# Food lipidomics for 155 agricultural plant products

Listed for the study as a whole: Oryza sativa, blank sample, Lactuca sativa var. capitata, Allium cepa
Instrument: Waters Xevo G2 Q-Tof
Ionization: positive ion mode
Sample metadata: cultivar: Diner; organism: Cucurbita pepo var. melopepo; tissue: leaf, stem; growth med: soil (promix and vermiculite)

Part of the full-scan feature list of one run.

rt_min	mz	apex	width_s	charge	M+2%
2.93	866.591	3.2e2	7	-	-
2.95	845.495	7.3e2	6	-	-
2.96	796.557	1.2e3	7	1	-
2.96	404.351	1.1e3	4	-	-
2.96	794.512	8.1e2	8	-	-
2.96	756.506	7.2e2	3	-	-
2.96	789.533	6.2e2	8	-	-
2.96	790.545	6.0e2	8	-	-
2.96	360.322	4.0e2	6	-	-
2.96	435.300	3.8e2	8	-	-
2.98	590.439	1.3e3	4	-	-
2.98	447.383	1.0e3	4	-	-
2.98	800.549	5.1e2	8	-	-
2.98	802.559	3.3e2	4	-	-
2.99	778.540	9.1e2	4	-	-
2.99	393.352	8.6e2	6	-	-
2.99	822.571	7.0e2	4	-	-
2.99	591.450	6.7e2	5	-	-
2.99	688.495	6.7e2	8	-	-
2.99	333.251	5.6e2	5	-	-
2.99	446.372	5.3e2	5	-	-
3.00	840.568	4.8e2	5	-	-
3.00	427.361	4.5e2	17	-	-
3.00	752.520	3.2e2	4	-	-
3.02	491.353	6.6e2	7	-	-
3.02	433.282	5.3e2	7	-	-
3.03	434.807	1.0e3	11	-	-
3.03	604.434	1.0e3	8	-	-
3.03	442.803	8.0e2	6	-	-
3.05	433.798	1.4e3	8	-	-
3.05	441.793	9.7e2	8	2	-
3.05	435.302	8.0e2	5	-	-
3.05	816.549	3.6e2	9	-	-
3.05	841.546	3.1e2	4	-	-
3.07	777.515	1.4e3	9	-	-
3.07	688.496	8.5e2	11	-	-
3.07	413.778	6.4e2	6	-	-
3.07	796.538	5.7e2	8	-	-
3.07	812.587	4.7e2	10	-	-
3.07	147.926	4.0e2	11	-	-
3.07	617.434	3.7e2	8	-	-
3.09	599.420	1.5e3	12	-	-
3.09	413.262	1.3e3	7	1	-
3.09	261.149	1.0e3	10	-	-
3.09	168.041	6.2e2	10	-	-
3.09	391.217	3.8e2	10	-	-
3.12	191.070	1.3e3	7	-	-
3.12	598.417	9.9e2	6	-	-
3.12	251.123	8.9e2	10	-	-
3.12	799.583	6.4e2	13	-	-
3.12	688.486	6.3e2	8	1	-
3.12	830.506	5.6e2	7	1	-
3.12	710.486	4.2e2	14	-	-
3.16	791.539	6.5e2	11	-	-
3.16	712.486	6.0e2	15	-	-
3.17	756.534	1.5e3	6	-	-
3.17	796.558	1.4e3	11	-	-
3.17	149.930	9.8e2	48	-	-
3.17	338.262	9.1e2	13	-	-
3.17	429.795	6.8e2	10	-	-
3.17	629.466	5.2e2	7	-	-
3.19	339.769	1.4e3	8	-	-
3.19	782.531	9.8e2	6	-	-
3.19	788.574	9.6e2	8	-	-
3.19	188.957	9.5e2	13	-	-
3.19	798.564	9.1e2	24	-	-
3.19	829.590	6.9e2	13	-	-
3.19	771.542	6.6e2	13	-	-
3.19	787.546	6.4e2	15	-	-
3.21	142.026	1.2e3	7	-	-
3.21	748.485	9.1e2	5	-	-
3.21	425.790	6.5e2	14	-	-
3.21	331.781	6.1e2	11	-	-
3.21	410.772	6.0e2	15	1	-
3.21	821.543	4.4e2	8	-	-
3.21	565.400	3.8e2	17	-	-
3.21	829.614	3.8e2	12	-	-
3.21	732.563	3.7e2	7	-	-
3.21	688.514	3.4e2	6	-	-
3.23	780.546	1.0e3	7	-	-
3.23	819.559	9.0e2	11	-	-
3.23	795.538	7.2e2	9	-	-
3.23	822.543	7.0e2	15	-	-
3.23	602.442	5.1e2	9	-	-
3.23	184.076	5.0e2	11	-	-
3.23	800.555	4.2e2	23	-	-
3.23	797.568	3.0e2	15	-	-
3.27	931.544	1.5e3	4	-	-
3.27	181.124	1.3e3	4	-	-
3.27	811.563	7.3e2	16	-	-
3.27	779.521	6.7e2	8	-	-
3.27	834.567	6.4e2	12	-	-
3.27	774.564	5.1e2	15	-	-
3.28	802.563	1.2e3	5	1	-
3.28	640.510	7.9e2	16	-	-
3.28	587.425	7.4e2	15	-	-
3.28	1092.955	7.4e2	5	-	-
3.28	566.409	5.4e2	11	-	-
3.28	852.616	4.6e2	7	-	-
3.28	605.475	4.0e2	5	-	-
3.28	573.485	3.4e2	12	-	-
3.30	701.497	1.0e3	9	-	-
3.30	1310.953	9.7e2	3	-	-
3.30	851.592	9.1e2	10	-	-
3.30	688.482	7.6e2	14	-	-
3.30	1313.945	6.7e2	7	-	-
3.30	690.499	5.1e2	5	-	-
3.30	775.522	3.1e2	12	-	-
3.30	1310.545	1.4e3	9	-	-
3.30	700.493	1.1e3	11	-	-
3.30	1311.355	9.6e2	3	-	-
3.30	337.275	6.0e2	3	-	-
3.31	688.495	1.0e3	10	-	-
3.31	720.491	7.0e2	7	-	-
3.33	599.428	1.5e3	5	-	-
3.33	809.548	7.7e2	10	-	-
3.33	782.544	7.2e2	8	-	-
3.33	795.529	5.9e2	15	-	-
3.33	807.554	5.5e2	14	-	-
3.36	425.801	1.1e3	7	-	-
3.36	798.578	9.7e2	16	-	-
3.36	757.547	8.0e2	8	-	-
3.36	712.482	7.8e2	8	-	-
3.36	145.051	3.3e2	11	-	-
3.36	804.520	3.1e2	6	-	-
3.39	823.604	1.5e3	8	-	-
3.39	822.578	1.1e3	10	-	-
3.39	611.470	6.6e2	8	-	-
3.39	393.284	6.1e2	10	-	-
3.44	1306.938	1.1e3	7	-	-
3.44	203.181	9.4e2	5	-	-
3.44	334.266	9.1e2	10	-	-
3.44	189.164	8.3e2	7	-	-
3.47	601.421	1.0e3	7	-	-
3.47	796.557	7.1e2	13	-	-
3.47	714.529	4.8e2	13	-	-
3.55	753.508	1.4e3	16	-	-
3.58	778.302	1.4e3	8	-	-
3.58	377.283	1.2e3	6	-	-
3.58	147.927	6.0e2	13	-	-
3.62	576.494	1.2e3	6	-	-
3.62	823.589	6.2e2	15	-	-
3.65	1472.025	1.0e3	13	-	-
3.65	1453.990	1.0e3	19	-	-
3.69	188.957	1.4e3	15	-	-
3.69	849.574	1.3e3	19	-	-
3.73	884.437	8.1e2	17	-	-
3.73	190.959	7.5e2	13	-	-
3.80	1461.991	1.2e3	13	-	-
3.80	781.436	9.8e2	6	-	-
3.83	1433.003	1.5e3	6	-	-
3.87	1451.028	1.3e3	17	-	-
3.87	1440.005	7.9e2	15	-	-
3.90	848.587	1.2e3	24	-	-
3.95	1483.073	1.1e3	19	-	-
3.98	184.070	1.4e3	26	-	-
3.98	815.605	1.1e3	17	-	-
4.02	1482.025	6.4e2	10	-	-
4.05	755.516	1.6e3	13	-	-
4.09	391.282	8.3e2	23	-	-
4.12	904.570	1.2e3	15	-	-
4.12	1457.052	1.0e3	20	-	-
4.15	1420.057	1.3e3	11	-	-
4.15	1486.055	8.3e2	15	-	-
4.15	1541.146	8.2e2	11	-	-
4.15	188.961	6.5e2	20	-	-
4.23	759.691	9.1e2	19	-	-
4.23	689.518	6.3e2	19	-	-
4.23	762.533	5.8e2	15	-	-
4.26	690.516	1.3e3	13	-	-
4.26	149.929	6.2e2	21	-	-
4.30	427.380	6.2e2	9	-	-
4.33	1494.078	1.2e3	8	-	-
4.37	806.578	6.7e2	19	-	-
4.37	807.580	6.4e2	17	-	-
4.37	868.624	4.3e2	9	-	-
4.41	814.649	1.0e3	26	-	-
4.44	606.511	1.4e3	16	-	-
4.44	965.588	1.3e3	15	-	-
4.48	868.659	7.4e2	25	-	-
4.51	188.960	6.9e2	27	-	-
4.51	794.572	4.8e2	10	-	-
4.51	886.580	4.6e2	14	-	-
4.54	595.515	8.9e2	24	-	-
4.54	777.569	3.7e2	19	-	-
4.58	708.552	1.4e3	10	-	-
4.58	748.597	1.1e3	12	-	-
4.58	968.557	1.0e3	14	-	-
4.58	826.623	8.5e2	12	-	-
4.58	842.626	3.4e2	15	-	-
4.61	540.540	9.9e2	9	-	-
4.64	582.507	8.6e2	9	-	-
4.64	714.520	7.0e2	11	-	-
4.66	808.583	1.3e3	9	-	-
4.66	190.957	1.0e3	43	-	-
4.66	844.652	8.7e2	10	1	-
4.66	826.590	8.3e2	8	-	-
4.66	573.476	4.5e2	18	-	-
4.68	658.540	9.6e2	6	-	-
4.68	577.511	7.3e2	8	-	-
